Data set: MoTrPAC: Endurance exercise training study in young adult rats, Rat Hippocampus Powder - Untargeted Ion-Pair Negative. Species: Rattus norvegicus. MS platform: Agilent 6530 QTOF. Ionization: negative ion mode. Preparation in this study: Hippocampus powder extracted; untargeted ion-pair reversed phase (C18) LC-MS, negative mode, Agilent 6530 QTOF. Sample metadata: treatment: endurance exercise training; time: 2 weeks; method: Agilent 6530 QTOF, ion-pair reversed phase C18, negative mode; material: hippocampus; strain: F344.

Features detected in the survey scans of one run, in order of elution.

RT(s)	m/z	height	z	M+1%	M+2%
358	610.814	1.0e3	-	-	-
359	618.162	3.3e3	-	-	-
359	716.139	2.9e3	-	-	-
359	688.072	1.5e3	-	-	-
359	814.113	1.1e3	-	-	-
359	897.980	1.0e3	-	-	-
359	722.779	9.8e2	-	-	-
360	800.003	1.8e3	-	-	-
360	836.096	1.3e3	-	-	-
360	934.072	1.2e3	-	-	-
360	388.066	9.7e2	-	-	-
361	428.848	1.7e3	-	-	-
361	956.681	1.2e3	-	-	-
361	958.975	1.2e3	-	-	-
362	434.864	2.0e3	-	-	-
363	728.795	2.5e3	-	-	-
363	962.695	1.2e3	-	-	-
364	532.841	3.5e3	-	-	-
364	646.784	2.7e3	-	-	-
365	548.809	1.3e3	-	-	-
365	848.755	1.1e3	-	-	-
365	611.144	1.1e3	-	-	-
366	864.719	2.0e3	-	-	-
366	652.800	1.6e3	-	-	-
366	958.971	1.1e3	-	-	-
366	553.139	8.8e2	-	-	-
367	750.777	1.9e3	-	-	-
367	132.901	9.7e2	-	-	-
368	124.992	1.4e3	-	-	-
369	136.893	3.8e3	-	-	-
369	766.742	9.4e2	-	-	-
370	956.975	2.8e3	-	-	-
371	153.869	1.6e3	-	-	-
371	906.812	1.2e3	-	-	-
371	688.878	9.2e2	-	-	-
372	476.959	2.3e3	-	-	-
372	574.935	2.0e3	-	-	-
372	694.895	1.9e3	-	-	-
372	808.835	1.3e3	-	-	-
372	792.871	1.0e3	-	-	-
372	155.865	8.6e2	-	-	-
373	856.945	3.5e3	-	-	-
373	596.917	1.8e3	-	-	-
373	135.895	1.7e3	-	-	-
373	850.930	1.6e3	-	-	-
373	970.888	1.5e3	-	-	-
373	356.999	1.5e3	-	-	-
373	976.904	1.5e3	-	-	-
373	378.981	1.4e3	-	-	-
373	716.876	1.2e3	-	-	-
373	954.924	1.2e3	-	-	-
373	872.912	1.2e3	-	-	-
373	456.011	9.2e2	-	-	-
374	736.986	2.9e3	1	15	-
374	758.969	2.6e3	1	21	-
374	1083.074	1.8e3	-	-	-
374	878.927	1.6e3	-	-	-
374	1132.941	1.4e3	1	35	-
374	1040.981	1.3e3	-	-	-
374	1138.955	1.2e3	-	-	-
374	774.936	1.1e3	-	-	-
375	779.081	3.2e3	1	25	-
375	541.034	2.9e3	-	-	-
375	899.040	2.1e3	1	36	-
375	1018.997	1.9e3	1	31	-
375	1181.050	1.7e3	-	-	-
375	1012.981	1.5e3	-	-	-
375	1175.039	1.3e3	-	-	-
375	1034.963	1.2e3	-	-	-
376	921.023	2.7e3	-	-	-
376	823.045	1.3e3	-	-	-
376	936.990	9.7e2	-	-	-
377	1084.074	8.6e2	-	-	-
378	259.022	3.9e3	1	17	-
379	358.948	1.1e3	-	-	-
379	654.979	9.1e2	-	-	-
380	915.006	1.3e3	-	-	-
380	197.808	1.2e3	-	-	-
380	1175.032	1.1e3	-	-	-
381	752.954	1.3e3	-	-	-
381	992.870	8.6e2	-	-	-
382	660.993	1.4e3	-	-	-
382	943.003	9.8e2	-	-	-
382	640.958	8.8e2	-	-	-
382	1154.922	8.7e2	-	-	-
383	243.969	1.0e3	-	-	-
384	243.967	1.2e3	-	-	-
389	328.937	9.7e2	-	-	-
390	489.041	1.6e3	-	-	-
394	419.048	2.4e3	-	-	-
394	425.065	1.0e3	-	-	-
395	201.038	2.1e3	-	-	-
395	549.062	1.7e3	-	-	-
395	406.317	1.7e3	-	-	-
395	531.058	1.5e3	-	-	-
395	307.035	1.0e3	-	-	-
395	579.074	8.8e2	-	-	-
396	289.032	1.3e3	-	-	-
396	389.037	1.2e3	-	-	-
396	229.012	1.1e3	-	-	-
396	426.996	1.1e3	-	-	-
397	448.977	1.0e3	-	-	-
398	116.929	1.6e3	-	-	-
398	191.020	1.3e3	-	-	-
398	203.083	8.8e2	-	-	-
399	130.945	9.7e2	-	-	-
401	259.023	3.7e3	-	-	-
401	550.997	1.6e3	-	-	-
401	744.985	1.3e3	-	-	-
401	492.988	1.0e3	-	-	-
402	462.978	3.7e3	-	-	-
402	1013.022	2.3e3	-	-	-
402	1110.993	2.0e3	1	30	-
402	1136.929	1.9e3	-	-	-
402	453.019	1.8e3	-	-	-
402	713.048	1.3e3	-	-	-
402	678.956	1.2e3	-	-	-
402	907.039	1.2e3	-	-	-
402	841.009	1.1e3	-	-	-
402	1079.050	9.7e2	-	-	-
402	655.041	9.5e2	-	-	-
402	592.937	8.8e2	-	-	-
403	1016.968	3.8e3	1	27	-
403	656.975	3.6e3	-	-	-
403	850.969	2.6e3	-	-	-
403	491.056	2.1e3	-	-	-
403	1179.017	1.9e3	-	-	-
403	1007.004	1.9e3	-	-	-
403	477.015	1.9e3	-	-	-
403	440.991	1.8e3	-	-	-
403	917.002	1.8e3	-	-	-
403	985.025	1.5e3	-	-	-
403	948.947	1.4e3	-	-	-
403	401.025	1.4e3	-	-	-
403	723.007	1.4e3	-	-	-
403	461.047	1.3e3	-	-	-
403	1056.927	1.0e3	-	-	-
403	834.989	1.0e3	-	-	-
403	1035.006	9.2e2	-	-	-
404	472.063	3.8e3	1	23	-
404	918.992	3.8e3	1	30	-
404	897.007	3.4e3	1	30	-
404	819.029	3.4e3	1	29	-
404	724.995	3.4e3	-	-	-
404	1185.034	3.2e3	1	35	-
404	1075.037	2.9e3	-	-	-
404	1119.000	2.9e3	1	34	-
404	844.953	2.3e3	-	-	-
404	1069.018	2.2e3	-	-	-
404	822.971	2.1e3	-	-	-
404	940.975	1.9e3	1	32	-
404	1188.980	1.7e3	-	-	-
404	650.963	1.6e3	-	-	-
404	570.954	1.6e3	-	-	-
404	936.966	1.4e3	-	-	-
404	1130.958	1.4e3	-	-	-
404	942.936	1.3e3	-	-	-
404	994.985	1.3e3	-	-	-
404	398.941	1.2e3	-	-	-
404	964.912	9.7e2	-	-	-
404	1128.952	9.7e2	-	-	-
404	1126.966	9.3e2	-	-	-
404	1163.047	9.2e2	-	-	-
404	1120.978	9.2e2	-	-	-
405	1112.985	3.5e3	-	-	-
405	1194.996	1.9e3	-	-	-
405	1000.995	1.7e3	-	-	-
405	1134.972	1.6e3	-	-	-
405	938.981	1.5e3	-	-	-
405	1114.959	1.2e3	-	-	-
405	768.957	1.1e3	-	-	-
405	1104.982	1.1e3	-	-	-
405	1108.976	1.1e3	-	-	-
405	672.944	1.0e3	-	-	-
405	754.951	9.9e2	-	-	-
405	764.946	8.6e2	-	-	-
406	819.023	3.3e3	-	-	-
406	746.979	3.2e3	-	-	-
406	866.936	1.7e3	-	-	-
406	580.982	1.5e3	-	-	-
406	1060.928	1.5e3	-	-	-
406	574.968	1.4e3	-	-	-
406	1142.937	1.1e3	-	-	-
406	471.000	1.1e3	-	-	-
406	1034.938	1.0e3	-	-	-
406	1037.934	1.0e3	-	-	-
406	350.977	9.9e2	-	-	-
407	752.992	2.7e3	-	-	-
407	1038.948	2.1e3	-	-	-
407	484.959	2.1e3	-	-	-
407	946.989	2.1e3	-	-	-
407	386.985	2.0e3	-	-	-
407	1051.947	1.4e3	-	-	-
407	872.955	1.3e3	-	-	-
407	776.933	1.0e3	-	-	-
407	1158.921	9.0e2	-	-	-
408	341.007	2.4e3	-	-	-
408	482.101	1.8e3	-	-	-
408	654.117	1.3e3	-	-	-
408	1002.004	1.1e3	-	-	-
409	688.052	3.1e3	-	-	-
409	1039.098	2.9e3	-	-	-
409	986.040	2.7e3	-	-	-
409	760.101	2.6e3	-	-	-
409	389.097	2.5e3	-	-	-
409	1061.080	1.9e3	-	-	-
409	860.067	1.8e3	-	-	-
409	411.079	1.4e3	-	-	-
409	1158.046	1.1e3	-	-	-
410	1099.126	3.3e3	-	-	-
410	1023.131	2.8e3	-	-	-
410	943.079	2.6e3	-	-	-
410	851.117	2.4e3	-	-	-
410	770.060	2.2e3	-	-	-
410	921.097	2.1e3	-	-	-
410	300.048	1.8e3	-	-	-
410	588.088	1.7e3	-	-	-
410	580.121	1.7e3	-	-	-
410	863.077	1.4e3	-	-	-
410	982.019	1.3e3	-	-	-
411	755.101	3.2e3	-	-	-
411	1130.203	3.2e3	1	56	36
411	986.188	3.0e3	-	-	-
411	1170.159	3.0e3	-	-	-
411	749.087	2.9e3	-	-	-
411	841.092	2.7e3	1	47	72
411	895.172	2.6e3	-	-	-
411	1103.749	2.5e3	2	84	-
411	1092.252	2.3e3	2	95	-
411	1181.769	2.1e3	-	-	-
411	1152.747	1.6e3	-	-	-
411	1160.202	1.5e3	-	-	-
411	1154.188	1.5e3	-	-	-
411	1064.184	1.4e3	-	-	-
411	1192.143	1.3e3	-	-	-
411	59.015	1.3e3	-	-	-
411	1095.764	1.2e3	-	-	-
411	1189.253	9.9e2	2	215	-
411	1122.218	9.6e2	-	-	-
411	1149.184	9.1e2	-	-	-
411	486.049	8.9e2	-	-	-
412	998.146	3.9e3	1	61	66
412	1170.782	3.7e3	2	102	-
412	1040.202	2.4e3	1	65	-
412	254.078	1.8e3	-	-	-
412	1066.226	1.7e3	-	-	-
412	666.077	1.6e3	-	-	-
412	1172.160	1.5e3	-	-	-
412	741.038	1.4e3	-	-	-
412	1179.265	1.3e3	2	109	-
412	160.007	1.2e3	-	-	-
412	1150.173	1.2e3	-	-	-
412	738.040	1.1e3	-	-	-
412	767.052	1.0e3	-	-	-
413	1073.786	3.9e3	2	118	-
413	1084.775	3.8e3	1	59	-
413	1037.197	2.5e3	-	-	-
413	1085.277	2.4e3	2	92	-
413	920.245	2.4e3	-	-	-
413	143.047	1.7e3	-	-	-
413	288.067	1.6e3	-	-	-
413	667.081	1.6e3	-	-	-
413	739.040	1.1e3	-	-	-
413	1055.741	9.5e2	2	146	-
413	1094.248	9.2e2	-	-	-
414	129.020	2.6e3	-	-	-
414	1122.771	2.3e3	2	139	-
414	128.036	2.3e3	-	-	-
414	1133.761	1.7e3	2	158	-
414	330.057	1.5e3	-	-	-
414	508.100	1.4e3	-	-	-
414	691.062	1.2e3	-	-	-
414	1096.123	1.2e3	-	-	-
414	1190.755	1.2e3	2	111	-
414	1182.265	1.2e3	1	103	-
415	670.078	3.0e3	-	-	-
415	612.064	2.7e3	-	-	-
415	166.018	2.3e3	-	-	-
415	1140.769	2.1e3	1	68	-
415	473.989	1.7e3	-	-	-
415	228.099	1.5e3	-	-	-
415	1059.182	1.4e3	-	-	-
415	1178.761	1.4e3	-	-	-
415	1175.184	1.3e3	-	-	-
415	667.129	1.2e3	-	-	-
415	1114.151	1.2e3	-	-	-
415	1171.179	1.1e3	-	-	-
415	806.142	9.8e2	-	-	-
415	177.034	8.6e2	-	-	-
416	1054.216	1.9e3	1	65	-
416	1188.193	1.8e3	1	64	-
416	1038.199	1.2e3	1	82	-
416	628.031	1.1e3	-	-	-
416	1079.194	1.1e3	-	-	-
416	750.087	1.1e3	-	-	-
417	1031.989	3.9e3	1	34	-
417	730.111	2.4e3	-	-	-
417	1070.178	2.0e3	1	54	-
417	936.196	1.8e3	-	-	-
417	360.089	1.4e3	-	-	-
417	1190.170	9.9e2	-	-	-
417	458.062	9.5e2	-	-	-
418	568.009	3.6e3	-	-	-
418	875.091	2.4e3	-	-	-
418	746.039	2.3e3	-	-	-
418	498.057	1.9e3	-	-	-
418	979.087	1.7e3	-	-	-
418	861.076	1.3e3	-	-	-
418	915.047	1.2e3	-	-	-
418	935.109	1.1e3	-	-	-
418	740.027	9.4e2	-	-	-
418	1120.160	8.8e2	-	-	-
419	426.035	4.0e3	-	-	-
419	1015.088	3.1e3	1	45	35
419	1098.176	2.8e3	1	56	-
419	680.001	2.7e3	-	-	-
419	1092.167	2.6e3	1	61	38
419	456.019	2.6e3	-	-	-
419	672.002	2.4e3	-	-	-
419	629.115	2.3e3	-	-	-
419	785.082	2.2e3	-	-	-
419	538.025	2.2e3	-	-	-
419	316.098	2.1e3	-	-	-
419	805.140	2.0e3	-	-	-
419	753.181	1.8e3	-	-	-
419	356.953	1.8e3	-	-	-
419	448.113	1.7e3	-	-	-
419	791.098	1.7e3	-	-	-
419	957.096	1.6e3	1	55	-
419	1075.105	1.5e3	-	-	-
419	791.991	1.5e3	-	-	-
419	596.900	1.5e3	-	-	-
419	993.103	1.3e3	-	-	-
419	889.074	1.2e3	-	-	-
419	756.103	1.2e3	-	-	-
419	1132.119	1.2e3	1	97	93
419	732.021	1.1e3	-	-	-
419	1196.157	1.1e3	-	-	-
419	304.981	1.1e3	-	-	-
419	585.981	1.1e3	-	-	-
420	867.093	3.7e3	1	33	-
420	446.098	3.6e3	-	-	-
420	903.091	3.2e3	1	26	-
420	1031.047	1.8e3	-	-	-
420	813.975	1.7e3	-	-	-
420	360.085	1.7e3	-	-	-
420	1143.040	1.5e3	-	-	-
420	995.051	1.5e3	-	-	-
420	634.046	1.4e3	-	-	-
420	1113.057	1.4e3	-	-	-
420	1009.068	1.4e3	-	-	-
420	1165.024	1.2e3	-	-	-
420	731.114	9.6e2	-	-	-
420	719.957	9.4e2	-	-	-
420	768.024	9.3e2	-	-	-
420	807.061	9.0e2	-	-	-
421	819.995	2.6e3	-	-	-
421	865.162	2.4e3	1	45	-
421	210.910	2.4e3	1	25	-
421	1001.068	2.1e3	-	-	-
421	701.984	2.0e3	-	-	-
421	692.053	1.9e3	1	40	-
421	835.960	1.5e3	-	-	-
421	799.960	1.5e3	-	-	-
421	1037.070	1.5e3	-	-	-
421	880.017	1.4e3	-	-	-
421	919.058	1.4e3	-	-	-
421	804.049	1.3e3	-	-	-
421	947.951	1.3e3	-	-	-
421	803.055	1.3e3	-	-	-
421	937.029	1.2e3	-	-	-
421	1149.064	1.2e3	-	-	-
421	416.973	1.1e3	-	-	-
421	553.993	1.1e3	-	-	-
421	611.145	1.1e3	-	-	-
421	932.005	1.0e3	-	-	-
421	1129.026	1.0e3	-	-	-
421	998.046	8.9e2	-	-	-
421	1091.083	8.8e2	-	-	-
422	1051.950	2.5e3	-	-	-
422	490.930	1.8e3	-	-	-
422	244.961	1.8e3	-	-	-
422	484.911	1.8e3	-	-	-
422	708.002	1.8e3	-	-	-
422	887.144	1.6e3	-	-	-
422	805.979	1.5e3	-	-	-
422	560.010	1.4e3	-	-	-
422	933.937	1.3e3	-	-	-
422	841.979	1.3e3	-	-	-
422	596.009	1.2e3	-	-	-
422	618.887	1.1e3	-	-	-
422	512.912	1.1e3	-	-	-
422	1081.927	1.0e3	-	-	-
422	1007.968	8.9e2	-	-	-
422	656.056	8.9e2	-	-	-
422	580.062	8.8e2	-	-	-
423	550.112	2.3e3	-	-	-
423	589.992	2.1e3	-	-	-
423	953.972	1.5e3	-	-	-
423	474.981	1.4e3	-	-	-
